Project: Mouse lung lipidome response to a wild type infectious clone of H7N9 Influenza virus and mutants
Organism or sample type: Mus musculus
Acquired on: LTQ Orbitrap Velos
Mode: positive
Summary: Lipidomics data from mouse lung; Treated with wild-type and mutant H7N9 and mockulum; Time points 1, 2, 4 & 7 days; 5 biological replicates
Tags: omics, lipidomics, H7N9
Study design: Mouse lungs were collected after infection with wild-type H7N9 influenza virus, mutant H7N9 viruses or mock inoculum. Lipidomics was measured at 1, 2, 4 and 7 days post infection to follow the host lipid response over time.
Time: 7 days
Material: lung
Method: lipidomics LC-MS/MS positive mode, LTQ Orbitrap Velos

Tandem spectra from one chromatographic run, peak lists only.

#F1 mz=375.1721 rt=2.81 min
Product m/z = 263.0469 319.1096 375.1725
int = 1.000 0.847 0.186

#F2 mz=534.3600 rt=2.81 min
Product m/z = 129.8747 187.9140 200.8263 320.1138 375.1720 376.1760 377.1788 404.3109 431.2308 432.2382 433.2406 488.2979 489.3034 534.3558
int = 0.028 0.028 0.035 0.036 0.251 0.798 1.000 0.030 0.055 0.430 0.956 0.082 0.460 0.049

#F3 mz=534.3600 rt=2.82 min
Product m/z = 376.2589 431.2602 432.2667 433.2625 487.4953 488.3772 489.3131 489.9940 517.3767
int = 0.011 0.023 0.117 0.190 0.040 0.427 1.000 0.059 0.018

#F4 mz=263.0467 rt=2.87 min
Product m/z = 109.0380 115.1049 116.1113 181.2024 187.1045 189.0015 205.1582 206.2029 207.1581 217.2536 218.1840 220.1849 231.1877 234.0558 235.1664 244.1182 245.1440 246.2132
int = 0.036 0.046 0.061 0.029 0.029 0.072 0.060 0.060 0.109 0.141 0.118 0.045 0.065 0.036 0.065 0.056 1.000 0.172

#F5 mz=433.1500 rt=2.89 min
Product m/z = 159.0764 192.9431 215.0685 223.0069 226.9615 244.9524 271.1490 279.0477 320.9677 322.7885 335.0840 369.2032 376.1654 377.0585 377.9066 415.2043 416.2915 424.8103
int = 0.021 0.015 0.079 0.068 0.015 0.120 0.025 0.275 0.294 0.026 0.130 0.015 0.080 1.000 0.022 0.071 0.028 0.029

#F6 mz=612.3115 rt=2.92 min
Product m/z = 126.0220 319.1097 355.0709 357.0684 375.1724 431.2348 487.2971
int = 0.042 0.068 0.014 0.018 1.000 0.531 0.101

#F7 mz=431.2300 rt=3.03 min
Product m/z = 98.9842 208.9528 210.9502 263.0461 319.1095 343.0117 375.1719 431.2341
int = 0.160 0.056 0.028 0.030 0.309 0.011 1.000 0.031

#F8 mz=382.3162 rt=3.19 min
Product m/z = 95.0849 101.0596 103.0754 109.1018 113.9663 119.0707 135.0781 185.0978 186.1070 211.0181 277.3084 309.1816 315.6940 337.0249 338.1895 350.2724 382.3204
int = 0.020 0.024 1.000 0.020 0.021 0.040 0.019 0.500 0.024 0.032 0.018 0.023 0.020 0.028 0.155 0.017 0.050

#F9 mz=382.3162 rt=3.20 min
Product m/z = 103.0635 119.0881 175.0689 175.8247 278.1346 301.3102 319.1375 322.2352 333.0697 337.1414 338.1751 339.0814 346.3408 347.3515 350.2726 364.3224 365.3246 373.8832
int = 1.000 0.011 0.590 0.012 0.011 0.010 0.043 0.021 0.012 0.394 0.274 0.012 0.021 0.019 0.016 0.257 0.163 0.021

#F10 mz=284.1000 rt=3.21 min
Product m/z = 90.0634 101.0238 103.0392 127.1118 131.0340 133.0498 133.0860 134.0897 151.0964 161.0445 177.1121 189.0394 195.1230 217.0343 235.0444 239.1489 249.0612 256.2631
int = 0.030 0.016 0.039 0.016 0.212 0.035 0.285 0.051 0.024 0.190 0.040 0.197 0.019 1.000 0.019 0.589 0.035 0.025

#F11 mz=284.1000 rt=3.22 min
Product m/z = 133.0268 177.1065 178.0838 217.0092 239.0862 239.7789 249.0067 252.0433 266.1298 267.1509
int = 0.016 0.014 0.016 0.103 1.000 0.063 0.333 0.213 0.029 0.023

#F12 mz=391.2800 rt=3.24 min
Product m/z = 71.0812 113.0570 123.1180 148.9881 167.0591 260.3198 261.1550 279.1323 328.3232 331.2358 335.1194 346.2485 348.3079 355.3932 359.1113 373.2532 374.2977 382.4594
int = 0.141 0.339 0.029 1.000 0.163 0.047 0.206 0.942 0.028 0.034 0.034 0.036 0.031 0.032 0.072 0.222 0.112 0.035

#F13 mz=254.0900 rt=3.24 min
Product m/z = 103.0387 137.1336 149.0446 152.1069 159.0286 166.1221 180.0655 194.0822 195.1855 208.0598 219.0497 219.1491 222.0753 222.1102 222.1420 236.1759 236.2009 237.1601
int = 0.059 0.047 0.132 0.363 0.353 0.054 0.223 0.080 0.250 0.068 0.751 0.180 0.324 0.059 0.071 1.000 0.104 0.254

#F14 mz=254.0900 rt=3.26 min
Product m/z = 125.0461 149.0071 152.0584 176.1601 183.1414 194.1158 195.2289 196.1235 198.1088 208.2249 209.0973 211.0701 212.0501 218.9594 219.8785 222.1259 236.1315 237.1636
int = 0.044 0.054 0.256 0.035 0.084 0.056 0.096 0.043 0.076 0.083 0.331 0.031 0.096 0.763 0.044 0.200 1.000 0.254

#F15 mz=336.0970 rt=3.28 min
Product m/z = 171.7865 220.2233 233.0394 249.0749 253.1022 254.0677 255.0760 269.0480 270.1101 276.1561 277.0562 291.1095 292.2095 300.2579 301.0118 304.1477 318.1331 319.1584
int = 0.023 0.022 0.107 0.151 0.079 0.489 0.055 0.039 0.077 0.021 0.061 1.000 0.090 0.034 0.042 0.076 0.224 0.064

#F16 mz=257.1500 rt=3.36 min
Product m/z = 98.9754 140.0681 176.8753 181.9916 187.0374 212.1331 215.8903 216.8362 233.8999 234.8844 252.8955 257.1523
int = 0.107 1.000 0.065 0.049 0.176 0.049 0.075 0.231 0.134 0.195 0.108 0.080

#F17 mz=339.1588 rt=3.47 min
Product m/z = 104.0741 251.0222 256.8967 264.0151 277.8778 279.0626 279.9969 281.0100 292.9716 293.9958 294.9096 295.9329 297.8882 307.2955 311.2319 321.2498 322.0355 322.9736
int = 0.865 0.053 0.200 0.059 0.106 0.224 0.121 0.086 0.053 0.203 0.754 0.079 0.199 0.305 0.062 1.000 0.124 0.088

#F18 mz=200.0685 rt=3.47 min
Product m/z = 98.9614 98.9754 113.9850 114.9875 116.9719 117.9753 131.9955 132.9990 134.9585 135.9632 140.9954 142.0040 157.0270 157.9745 158.9787 160.0136 175.9849 176.9890
int = 0.168 0.089 0.068 0.066 0.209 0.082 0.073 0.055 0.082 0.035 0.053 0.063 0.168 0.730 1.000 0.041 0.188 0.306

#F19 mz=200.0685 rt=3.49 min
Product m/z = 139.9436 140.9326 154.0980 157.0961 157.8888 158.8852 161.9853 164.1287 182.1068 183.0699
int = 0.132 0.170 0.010 0.014 0.239 1.000 0.011 0.019 0.093 0.024

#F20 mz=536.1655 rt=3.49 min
Product m/z = 147.0658 149.0449 167.0554 221.0844 223.0637 225.0431 239.0951 281.0514 283.0310 285.0098 299.0620 326.9659 341.0181 344.9764 355.0703 359.0290 399.0031 415.0371
int = 0.071 0.713 0.137 0.125 0.087 0.081 0.066 0.807 0.027 0.013 1.000 0.105 0.073 0.341 0.024 0.108 0.012 0.165

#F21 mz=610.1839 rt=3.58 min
Product m/z = 147.0653 149.0448 167.0547 221.0840 225.0419 239.0946 266.9989 268.9770 281.0510 285.0095 299.0617 326.9660 344.9773 355.0697 400.9842 415.0363 418.9960 489.0548
int = 0.012 0.181 0.026 0.295 0.025 0.127 0.054 0.015 0.150 0.292 0.182 0.013 0.055 1.000 0.111 0.098 0.067 0.016

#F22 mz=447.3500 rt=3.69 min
Product m/z = 99.1281 139.1550 141.1023 149.0191 289.1080 307.2526 342.1354 343.0647 387.0297 402.2796 403.4214 406.0020 411.4048 429.2539 430.2778 431.0696 431.7620 435.5107
int = 0.126 0.050 0.578 0.054 0.783 0.306 0.024 0.092 0.026 0.046 0.031 0.041 0.023 0.110 0.251 1.000 0.050 0.029

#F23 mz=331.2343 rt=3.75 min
Product m/z = 110.0751 185.0827 187.0960 199.1098 201.1912 253.0607 254.9264 256.1492 274.1714 286.2371 287.1540 288.1520 299.1499 313.1631
int = 0.011 1.000 0.080 0.221 0.011 0.056 0.031 0.130 0.077 0.022 0.173 0.045 0.030 0.026

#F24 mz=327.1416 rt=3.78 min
Product m/z = 98.9843 116.0698 133.0860 137.0457 153.0703 174.9921 177.1124 183.9368 185.1282 187.1440 194.8543 195.1485 201.1586 233.0357 250.9979 251.0437 294.0992 327.1408
int = 1.000 0.019 0.371 0.014 0.017 0.198 0.049 0.015 0.037 0.044 0.014 0.042 0.019 0.045 0.019 0.021 0.012 0.025

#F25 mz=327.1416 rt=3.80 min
Product m/z = 89.0470 132.9961 175.0258 177.0674 185.1301 211.1015 220.9901 239.1708 250.8607 251.8474 253.2166 266.9445 269.1311 282.0714 283.1010 295.0767 309.1404 310.0323
int = 0.155 0.340 0.111 0.268 0.042 0.032 0.207 0.121 1.000 0.043 0.033 0.038 0.087 0.118 0.145 0.049 0.377 0.050

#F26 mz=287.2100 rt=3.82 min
Product m/z = 97.0048 116.0704 155.1177 160.9769 172.1449 177.0674 224.9660 255.1815 270.1810 287.2079
int = 0.011 0.014 0.091 0.008 0.008 0.395 0.011 0.148 0.015 1.000

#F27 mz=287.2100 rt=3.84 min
Product m/z = 154.0797 156.1432 177.0443 184.1629 186.9706 201.1387 203.0430 227.1764 228.0836 241.1210 242.1057 243.1993 245.1165 255.2645 259.2151 269.2360 270.1626 271.0479
int = 0.043 0.034 1.000 0.028 0.033 0.046 0.034 0.094 0.031 0.057 0.063 0.072 0.033 0.444 0.061 0.339 0.148 0.041

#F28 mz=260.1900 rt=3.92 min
Product m/z = 141.1663 151.1725 153.1080 170.1697 171.2150 185.1679 188.2328 197.1872 201.0808 203.0723 210.1553 215.2101 219.1760 225.1073 228.1352 242.1729 243.1264 244.0741
int = 0.069 0.021 0.022 0.045 0.019 0.025 0.018 0.019 1.000 0.028 0.031 0.073 0.025 0.019 0.150 0.135 0.127 0.019

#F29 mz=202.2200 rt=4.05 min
Product m/z = 86.1178 122.0200 127.1102 128.0986 139.1638 142.0443 152.1714 156.0641 158.1621 159.8982 161.0208 161.9822 174.1634 175.0776 184.0572 185.1937
int = 0.019 0.018 0.020 0.071 0.060 1.000 0.051 0.058 0.041 0.070 0.111 0.065 0.076 0.036 0.345 0.466

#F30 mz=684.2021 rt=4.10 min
Product m/z = 149.0448 167.0550 221.0840 223.0625 225.0426 239.0937 266.9964 281.0504 285.0097 299.0611 324.9847 341.0175 342.9942 355.0695 359.0279 400.9862 418.9946 429.0863
int = 0.491 0.076 0.496 0.069 0.461 0.185 0.050 0.208 0.415 0.199 0.061 0.616 0.040 0.314 1.000 0.132 0.075 0.037
